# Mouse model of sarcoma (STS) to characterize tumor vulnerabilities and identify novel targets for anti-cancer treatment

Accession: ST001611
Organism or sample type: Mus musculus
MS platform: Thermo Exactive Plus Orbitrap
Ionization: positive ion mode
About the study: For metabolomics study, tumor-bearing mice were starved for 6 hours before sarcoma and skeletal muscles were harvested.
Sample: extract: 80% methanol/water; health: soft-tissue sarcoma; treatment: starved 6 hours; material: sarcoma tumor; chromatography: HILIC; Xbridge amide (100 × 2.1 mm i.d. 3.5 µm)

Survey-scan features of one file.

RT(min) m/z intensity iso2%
8.25 187.001 5.7e4 -
8.25 128.046 5.6e4 -
8.25 257.125 5.3e4 -
8.25 117.102 5.3e4 -
8.25 327.009 5.3e4 -
8.25 329.158 5.1e4 -
8.25 88.022 3.5e4 -
8.25 184.087 3.4e4 -
8.25 175.119 3.0e4 -
8.25 284.136 2.9e4 -
8.25 144.066 2.9e4 -
8.25 347.168 2.8e4 -
8.25 482.238 2.7e4 -
8.25 205.127 2.6e4 -
8.27 309.130 5.1e5 -
8.27 116.986 1.6e5 -
8.27 222.030 1.4e5 -
8.27 178.059 1.3e5 -
8.27 252.108 1.3e5 -
8.27 143.036 1.3e5 -
8.27 204.087 1.3e5 -
8.27 131.118 8.4e4 -
8.27 574.320 7.6e4 -
8.27 338.183 7.5e4 -
8.27 259.104 7.3e4 -
8.27 238.093 6.0e4 -
8.27 100.076 5.6e4 -
8.27 179.991 5.5e4 -
8.27 331.112 4.7e4 -
8.27 394.087 4.4e4 -
8.27 126.055 4.3e4 -
8.27 365.174 3.8e4 -
8.27 313.144 3.8e4 -
8.27 301.151 3.4e4 -
8.27 165.114 2.9e4 -
8.27 124.059 2.8e4 -
8.27 347.075 2.4e4 -
8.27 221.114 2.3e4 -
8.30 158.013 2.9e5 -
8.30 119.090 2.2e5 -
8.30 160.046 5.6e4 -
8.30 100.024 5.5e4 -
8.30 143.039 5.0e4 -
8.30 142.948 4.0e4 -
8.30 195.968 3.9e4 -
8.30 119.019 3.9e4 -
8.30 154.045 3.8e4 -
8.30 138.055 3.3e4 -
8.30 149.056 3.0e4 -
8.30 185.991 2.9e4 -
8.30 154.942 2.7e4 -
8.30 131.101 2.6e4 -
8.32 304.162 2.4e5 -
8.32 144.033 1.7e5 -
8.32 181.029 1.4e5 -
8.32 152.048 1.2e5 -
8.32 435.162 8.9e4 -
8.32 120.102 8.9e4 -
8.32 127.123 8.9e4 -
8.32 184.090 7.5e4 -
8.32 123.040 7.0e4 -
8.32 142.134 5.1e4 -
8.32 104.992 3.8e4 -
8.32 99.979 3.3e4 -
8.32 166.055 3.1e4 -
8.34 351.159 4.2e5 -
8.34 127.098 3.1e5 -
8.34 276.156 2.7e5 -
8.34 260.197 2.6e5 -
8.34 112.087 1.7e5 -
8.34 150.090 1.5e5 -
8.34 143.118 1.5e5 -
8.34 126.092 1.4e5 -
8.34 298.151 1.1e5 -
8.34 236.150 1.0e5 -
8.34 116.082 9.4e4 -
8.34 125.108 8.9e4 -
8.34 143.082 6.8e4 -
8.34 141.006 5.2e4 -
8.34 145.134 3.3e4 -
8.34 213.160 3.2e4 -
8.36 410.180 3.5e5 -
8.36 111.055 8.5e4 -
8.36 111.068 8.2e4 -
8.36 384.151 5.8e4 -
8.38 180.077 5.0e5 -
8.38 164.082 4.9e5 -
8.38 95.060 4.4e5 -
8.38 93.045 3.9e5 -
8.38 83.060 3.7e5 -
8.38 475.203 3.0e5 -
8.38 152.082 2.9e5 -
8.38 114.061 2.2e5 -
8.38 138.067 2.0e5 -
8.38 238.100 1.4e5 -
8.38 82.051 1.3e5 -
8.38 336.140 1.3e5 -
8.38 192.077 8.6e4 -
8.40 253.096 3.9e5 -
8.40 489.220 3.8e5 -
